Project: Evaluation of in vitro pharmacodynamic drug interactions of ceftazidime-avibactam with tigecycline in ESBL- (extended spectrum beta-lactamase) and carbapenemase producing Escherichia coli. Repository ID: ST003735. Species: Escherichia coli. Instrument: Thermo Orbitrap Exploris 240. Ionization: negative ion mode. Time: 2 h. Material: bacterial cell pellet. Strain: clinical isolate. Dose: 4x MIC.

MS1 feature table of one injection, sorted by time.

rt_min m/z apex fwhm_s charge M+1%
12.42 129.0195 9.2e5 4 1 5
12.42 229.9526 1.1e5 9 - -
12.43 246.9553 4.9e5 5 1 4
12.43 184.9550 2.7e5 5 - -
12.43 78.9591 2.6e5 2 - -
12.43 251.0038 2.2e5 6 - -
12.43 328.9812 1.0e5 3 - -
12.44 272.8834 1.2e6 3 - -
12.44 195.9060 1.0e6 4 1 9
12.44 192.9116 3.1e5 4 - -
12.44 273.8832 2.2e5 4 1 19
12.44 196.9016 1.4e5 8 1 18
12.44 350.8610 1.4e5 2 1 19
12.44 333.0035 9.0e4 2 - -
12.44 274.8800 8.5e4 3 - -
12.45 245.1144 3.8e5 6 1 10
12.45 359.9797 1.8e5 8 1 12
12.45 303.0532 9.6e4 7 - -
12.46 61.0181 2.0e6 4 - -
12.46 227.1039 1.3e5 6 - -
12.46 336.8878 1.1e5 14 - -
12.46 343.0917 8.9e4 4 - -
12.46 268.9526 8.5e4 12 - -
12.47 182.9971 2.0e5 20 - -
12.48 194.9007 5.4e5 8 - -
12.48 106.0412 2.0e5 4 - -
12.49 78.9591 1.4e6 13 - -
12.49 197.8952 1.3e6 10 1 11
12.49 178.8845 1.1e6 9 - -
12.49 174.9471 6.6e5 19 - -
12.49 314.9057 3.5e5 9 - -
12.49 178.9729 2.0e5 16 - -
12.49 229.0120 1.6e5 9 - -
12.49 198.9181 1.3e5 13 - -
12.49 232.9026 1.3e5 13 - -
12.49 179.8847 1.1e5 11 1 18
12.49 428.8567 9.6e4 9 - -
12.49 384.9461 8.6e4 14 - -
12.50 176.9361 2.0e6 8 - -
12.50 231.0988 6.2e5 5 1 9
12.50 292.9236 3.9e5 6 - -
12.50 216.9286 3.1e5 13 - -
12.50 213.0883 2.8e5 5 1 9
12.50 412.8829 2.2e5 8 - -
12.50 334.8800 1.5e5 7 - -
12.50 329.0759 1.5e5 5 - -
12.50 278.9498 1.3e5 8 - -
12.50 328.9375 9.6e4 8 - -
12.51 207.9922 1.0e5 11 - -
12.52 296.8203 2.0e5 9 1 23
12.52 434.8647 8.8e4 13 - -
12.53 254.9135 4.4e5 12 - -
12.53 314.8804 1.4e5 13 - -
12.53 330.8796 1.4e5 9 - -
12.53 96.9602 1.4e5 7 - -
12.53 198.9835 9.6e4 16 - -
12.53 96.9717 8.8e4 5 - -
12.54 61.0182 2.0e6 3 - -
12.54 196.8903 9.2e4 9 - -
12.55 236.9029 1.5e5 11 - -
12.55 450.8386 8.7e4 12 - -
12.57 61.0182 2.0e6 8 - -
12.57 152.9865 3.9e5 13 1 4
12.57 352.8617 9.2e4 14 - -
12.58 166.9753 8.8e4 9 - -
12.59 61.0182 2.0e6 4 - -
12.59 180.9910 1.5e5 8 - -
12.60 280.9162 1.2e5 6 - -
12.61 116.9287 4.5e5 3 - -
12.63 123.9022 5.0e5 4 - -
12.63 350.8612 1.8e5 7 - -
12.63 252.9245 1.3e5 19 - -
12.64 106.0411 2.0e5 3 - -
12.64 217.0832 1.1e5 4 - -
12.64 314.9304 1.0e5 9 1 26
12.65 272.8834 1.4e6 7 - -
12.65 83.0252 5.9e5 38 1 5
12.65 192.9116 3.8e5 14 - -
12.65 273.8833 2.7e5 8 1 13
12.66 191.0200 1.3e6 20 1 7
12.66 195.9060 1.2e6 14 - -
12.66 65.0146 3.1e5 90 - -
12.66 196.9023 1.8e5 13 - -
12.66 304.9792 1.4e5 14 - -
12.66 234.9138 1.4e5 14 - -
12.66 109.0409 1.0e5 7 - -
12.67 352.8502 2.6e5 13 - -
12.67 268.9162 1.9e5 8 - -
12.68 73.0296 4.7e5 34 - -
12.68 62.7837 3.9e5 2 - -
12.69 274.8724 1.5e6 14 - -
12.69 158.9393 3.5e5 48 - -
12.70 61.0182 2.1e6 11 - -
12.70 587.0297 4.1e5 5 1 15
12.70 448.0046 2.5e5 8 1 14
12.70 275.8723 2.3e5 14 1 13
12.70 133.9919 1.4e5 35 - -
12.70 685.0062 1.2e5 6 1 23
12.70 523.9994 1.2e5 6 - -
12.70 545.9810 1.1e5 8 - -
12.71 62.7838 7.7e5 4 - -
12.71 603.0038 1.8e5 4 1 23
12.71 196.9047 1.0e5 16 - -
12.71 463.9784 9.9e4 7 - -
12.71 265.1481 9.3e4 12 - -
12.72 194.9010 1.8e5 4 - -
12.73 194.9467 1.6e5 4 - -
12.73 311.1689 8.6e4 19 1 21
12.74 133.0144 3.6e5 14 - -
12.75 618.0854 5.2e5 5 1 21
12.75 251.0038 1.8e5 11 - -
12.75 259.0226 1.3e5 6 - -
12.75 196.9101 1.1e5 15 - -
12.75 328.9812 9.7e4 11 - -
12.75 168.9814 8.6e4 9 - -
12.76 165.0195 3.6e5 13 - -
12.76 421.9705 1.8e5 4 - -
12.78 420.0222 2.7e5 6 1 13
12.78 442.0040 1.0e5 6 - -
12.78 154.9658 1.0e5 18 - -
12.78 205.0355 9.8e4 23 - -
12.79 233.0781 5.1e5 9 1 9
12.79 133.0144 4.5e5 11 - -
12.79 87.0088 1.0e5 65 - -
12.79 404.0484 9.4e4 6 - -
12.80 345.0081 8.7e4 9 - -
12.82 269.0129 1.9e5 16 - -
12.82 284.9868 9.5e4 16 - -
12.83 124.0197 1.8e5 12 - -
12.84 165.0195 3.9e5 9 1 12
12.84 246.0276 2.2e5 12 - -
12.84 246.0338 1.0e5 12 - -
12.85 121.0297 1.6e5 234 - -
12.85 366.9903 1.1e5 14 - -
12.85 138.9708 1.0e5 23 - -
12.85 248.0303 8.8e4 13 - -
12.87 141.0171 2.1e6 4 - -
12.87 261.0382 2.0e6 6 1 6
12.87 219.0624 2.3e5 5 1 8
12.89 61.0182 2.0e6 4 - -
12.90 106.0412 1.9e5 3 - -
12.91 134.0474 1.0e5 55 - -
12.92 61.0182 1.9e6 6 - -
12.93 134.8948 1.0e6 28 - -
12.93 678.0950 6.8e5 6 1 24
12.93 349.5356 1.4e5 6 2 36
12.93 700.0771 9.0e4 5 1 21
12.94 71.0139 2.7e5 3 - -
12.94 122.9800 1.5e5 23 - -
12.94 259.0225 1.4e5 7 - -
12.97 141.0171 2.1e6 12 - -
12.97 115.0038 1.1e6 4 1 5
12.97 73.0296 4.3e5 61 - -
12.97 71.0139 3.5e5 4 - -
12.97 165.0195 3.4e5 5 - -
13.00 83.0252 5.1e5 11 - -
13.00 106.0412 2.3e5 4 - -
13.01 289.0332 3.9e5 6 1 8
13.01 78.9591 1.2e5 7 - -
13.03 61.0182 1.7e6 4 - -
13.08 129.0195 4.9e5 7 1 6
13.08 85.0296 1.7e5 7 - -
13.08 111.0089 9.9e4 6 - -
13.09 362.0513 1.8e6 6 1 10
13.09 173.0093 1.1e6 4 1 7
13.11 141.0171 2.1e6 11 - -
13.11 61.0182 1.9e6 7 - -
13.11 639.1090 4.5e5 5 1 28
13.11 235.9538 1.9e5 38 - -
13.11 189.0519 1.8e5 5 1 8
13.12 172.9581 2.5e5 24 - -
13.12 384.0334 9.4e4 8 1 21
13.13 96.9697 6.1e5 4 - -
13.14 313.9312 2.1e5 29 - -
13.15 61.0182 1.8e6 3 - -
13.16 96.9697 5.9e5 16 - -
13.16 146.9661 2.9e5 13 - -
13.22 423.0306 1.3e5 19 1 17
13.23 402.9956 9.5e5 7 1 9
13.23 424.9776 1.0e5 7 1 11
13.24 175.0362 1.1e5 5 - -
13.25 136.8634 1.1e5 6 - -
13.26 61.0182 1.8e6 3 - -
13.28 141.0171 2.0e6 21 - -
13.30 278.0007 1.8e5 31 - -
13.30 286.9122 1.6e5 29 - -
13.30 136.8634 1.1e5 3 - -
13.31 61.0182 1.8e6 4 - -
13.31 123.9023 4.6e5 5 - -
13.31 146.9662 3.5e5 6 - -
13.35 232.9249 1.2e5 29 - -
13.38 146.9662 2.6e5 4 - -
13.39 123.9022 4.8e5 4 - -
13.40 553.2242 1.1e5 5 1 25
13.41 60.0174 2.3e6 2 1 3
13.41 531.2424 9.9e5 6 1 23
13.41 147.0303 2.7e5 3 - -
13.42 189.0883 1.0e5 10 - -
13.44 96.9602 9.7e5 3 - -
13.45 133.0146 3.4e5 5 - -
13.46 61.0182 1.8e6 4 - -
13.46 259.0226 3.2e5 6 1 8
13.47 135.8950 1.3e5 28 - -
13.47 117.9289 9.7e4 69 - -
13.48 195.9060 1.4e6 7 1 8
13.48 236.9531 9.8e5 33 1 2
13.48 123.9023 4.6e5 24 - -
13.48 192.9116 4.5e5 7 - -
13.48 196.8951 2.1e5 4 - -
13.48 149.0094 1.4e5 9 - -
13.48 138.9709 1.2e5 5 - -
13.48 265.1481 9.6e4 7 - -
13.48 311.1689 9.1e4 6 1 20
13.49 61.0182 1.9e6 5 - -
13.49 134.8948 1.2e6 9 - -
13.49 191.0200 6.6e5 5 1 5
13.49 133.0145 4.2e5 24 - -
13.49 174.9376 2.7e5 3 - -
13.49 252.9150 1.4e5 3 - -
13.49 273.8912 1.4e5 6 1 22
13.49 237.9531 1.3e5 21 - -
13.49 98.9560 9.5e4 5 - -
13.49 822.6265 9.0e4 8 3 106
13.50 136.8634 1.3e5 12 - -
13.52 116.9287 9.0e5 49 - -
13.52 172.8303 1.3e5 16 - -
13.54 61.0182 1.8e6 4 - -
13.54 147.0301 2.5e5 16 - -
13.55 170.8335 2.4e5 17 - -
13.55 168.8365 1.7e5 13 - -
13.55 386.0168 1.4e5 8 1 9
13.55 136.8634 1.2e5 8 - -
13.57 83.0252 4.9e5 8 - -
13.57 106.0412 2.2e5 3 - -
13.58 61.0182 1.8e6 3 - -
13.58 210.9319 2.3e5 24 - -
13.60 60.0174 2.3e6 3 1 2
13.63 146.9662 2.1e5 4 - -
13.64 258.0387 8.5e4 11 - -
13.65 83.0252 4.0e5 3 - -
13.65 252.9788 1.0e5 56 - -
13.66 60.0174 2.3e6 3 - -
13.66 61.0182 1.9e6 7 - -
13.66 313.9313 2.1e5 15 - -
13.66 286.9122 2.0e5 19 - -
13.67 250.9818 2.6e5 26 - -
13.67 61.9892 1.2e5 3 - -
13.67 288.9092 9.3e4 17 - -
13.70 146.9662 2.6e5 11 - -
13.70 235.9538 2.2e5 22 - -
13.71 208.9349 5.6e5 24 - -
13.71 184.9859 4.6e5 6 1 4
13.71 83.0252 4.1e5 5 - -
13.71 232.9249 1.4e5 21 - -
13.74 116.9287 6.4e5 6 - -
13.75 136.8634 1.3e5 8 - -
13.77 134.8949 7.0e5 4 - -
13.80 808.6230 2.4e5 11 - -
13.80 136.8634 1.1e5 5 - -
13.81 83.0252 6.1e5 16 - -
13.81 106.0412 4.2e5 3 - -
13.81 65.0146 3.1e5 35 - -
13.81 91.0303 1.0e5 148 - -
13.83 61.0182 1.8e6 3 - -
13.84 808.9575 2.8e5 10 1 15
13.84 794.6194 1.2e5 11 3 101
13.85 61.0183 1.8e6 4 - -
13.85 809.2917 1.8e5 11 - -
13.87 340.1131 1.5e5 6 1 15
13.88 429.0885 2.2e5 28 1 13
13.89 155.0020 7.3e5 79 - -
13.89 220.9712 9.4e4 28 - -
13.90 134.8950 7.8e5 3 - -
13.90 116.9287 6.3e5 7 - -
13.90 106.0412 2.4e5 5 - -
13.90 65.0146 2.3e5 4 - -
13.92 274.1411 2.7e5 4 1 12
13.93 449.1062 1.3e5 11 1 21
13.93 356.1722 8.6e4 39 - -
13.95 179.0384 1.9e5 120 1 9
13.96 61.0182 2.1e6 11 - -
13.96 132.8680 6.1e5 7 - -
13.96 123.9022 5.2e5 23 - -
13.96 427.1242 4.2e5 7 1 17
13.96 205.0356 9.0e4 9 - -
13.97 469.1203 1.1e6 4 1 20
13.97 411.1504 8.7e5 9 1 17
13.97 779.3426 2.9e5 4 1 34
13.97 149.0094 2.1e5 6 - -
13.97 136.8634 1.6e5 14 - -
13.97 801.3249 1.5e5 6 1 33
13.97 236.9882 1.0e5 8 - -
13.97 97.2931 9.3e4 6 - -
13.97 487.1356 8.8e4 7 1 32
13.98 191.0200 7.2e5 8 1 8
13.98 445.0881 7.1e5 5 1 16
13.98 390.1660 4.1e5 6 - -
13.98 234.9760 1.2e5 13 - -
13.99 155.0020 7.3e5 8 - -
13.99 489.0934 2.1e5 6 - -
14.01 341.1471 1.3e5 6 1 20
14.02 433.1322 1.2e5 11 - -
14.03 133.0144 9.6e5 9 - -
14.03 134.8949 6.2e5 6 - -
14.03 73.0296 4.5e5 19 - -
14.04 505.9887 9.5e5 11 1 12
14.04 263.4756 1.2e5 13 2 22
14.04 273.8911 8.4e4 7 1 19
14.05 83.0252 4.4e5 5 - -
14.05 65.0146 2.1e5 13 - -
14.05 337.0781 1.9e5 6 1 17
14.05 426.0229 1.7e5 16 - -
14.05 527.9707 1.0e5 8 - -
14.07 165.0195 3.7e5 66 - -
14.09 192.9116 1.9e5 11 - -
14.10 61.0182 1.8e6 5 - -
14.11 134.8948 6.1e5 8 - -
14.12 402.0116 1.3e6 8 1 8
14.12 423.9936 1.3e5 7 - -
14.12 196.9025 8.5e4 10 1 21
14.13 116.9287 6.6e5 8 - -
14.13 275.0887 1.9e5 7 1 18
14.13 273.8833 1.1e5 10 1 11
14.14 208.9348 7.0e5 10 - -
14.14 272.8834 5.5e5 9 - -
14.14 210.9318 2.8e5 10 - -
14.15 60.0174 2.3e6 3 1 2
14.15 83.0252 4.7e5 3 - -
14.15 313.9312 2.8e5 9 - -
14.16 172.9581 3.7e5 9 - -
14.16 235.9538 2.6e5 11 - -
14.16 286.9122 2.1e5 9 - -
14.16 106.0412 2.1e5 4 - -
14.16 288.9091 9.6e4 9 - -
14.17 61.0182 1.8e6 3 - -
14.20 172.9581 5.4e5 3 - -
14.20 604.0700 2.0e5 5 1 22
14.20 179.0384 1.9e5 22 - -
14.20 620.0534 1.6e5 6 1 20
14.23 61.0182 1.9e6 4 - -
14.24 160.0826 1.3e5 13 - -
14.25 172.9581 7.1e5 7 - -
14.25 261.1278 3.0e5 16 - -
14.25 575.3651 9.0e4 8 - -
14.25 527.3482 8.8e4 6 - -
14.26 133.0144 9.0e5 10 - -
14.26 162.0982 1.9e5 9 - -
14.26 533.3683 1.8e5 7 - -
14.26 353.2368 1.6e5 6 1 12
14.26 539.3885 1.3e5 6 - -
14.26 569.3449 1.1e5 8 - -
14.26 277.1016 1.0e5 16 - -
14.27 136.0995 5.8e5 7 - -
14.27 178.1214 5.6e5 9 - -
14.27 131.0828 3.5e5 9 1 8
14.27 359.2570 1.8e5 7 - -
14.27 375.2189 1.7e5 10 - -
14.27 180.1218 1.5e5 10 - -
14.27 255.1077 1.3e5 16 1 10
14.27 389.2137 8.8e4 9 - -
14.28 381.2390 1.8e5 11 - -
14.30 83.0252 5.3e5 12 - -
14.30 742.0682 4.9e5 6 1 24
14.30 106.0412 3.2e5 3 - -
14.36 61.0182 1.9e6 4 - -
14.36 172.9581 6.5e5 7 - -
14.36 73.0296 4.5e5 26 - -
14.36 123.9022 4.3e5 12 - -
14.37 106.0412 2.5e5 3 - -
14.39 61.0182 1.8e6 2 - -
14.40 146.9662 4.7e5 21 - -
14.41 444.0566 1.1e5 29 2 30
14.43 65.0146 2.1e5 11 - -
14.43 260.0777 9.3e4 6 - -
14.44 61.0182 1.8e6 4 - -
14.46 141.0171 1.7e6 11 - -
14.46 172.9581 5.6e5 8 - -
14.50 194.9060 2.0e6 4 - -
14.51 134.8948 4.5e5 14 - -
14.55 61.0182 1.8e6 5 - -
14.55 136.8919 1.4e5 16 - -
14.55 192.9116 1.1e5 11 - -
14.56 195.9060 3.4e5 10 1 10
14.56 611.1445 1.1e5 8 1 26
14.57 151.1185 1.8e5 2 - -
14.57 305.0690 1.3e5 8 2 30
14.58 61.0182 1.9e6 5 - -
14.58 141.0171 1.6e6 44 - -
14.58 123.9022 4.2e5 4 - -
14.59 78.9591 3.5e5 8 - -
14.60 145.0984 1.9e6 3 - -
14.60 442.0176 7.4e5 9 1 11
14.60 83.0252 5.4e5 9 - -
14.60 166.9753 4.4e5 8 - -
14.60 191.0200 2.2e5 11 1 7
14.61 106.0412 3.4e5 3 - -
14.64 133.0144 1.6e6 38 - -
14.64 146.1018 4.8e5 3 1 4
14.65 246.0621 6.4e5 7 1 8
14.65 228.0516 2.6e5 8 - -
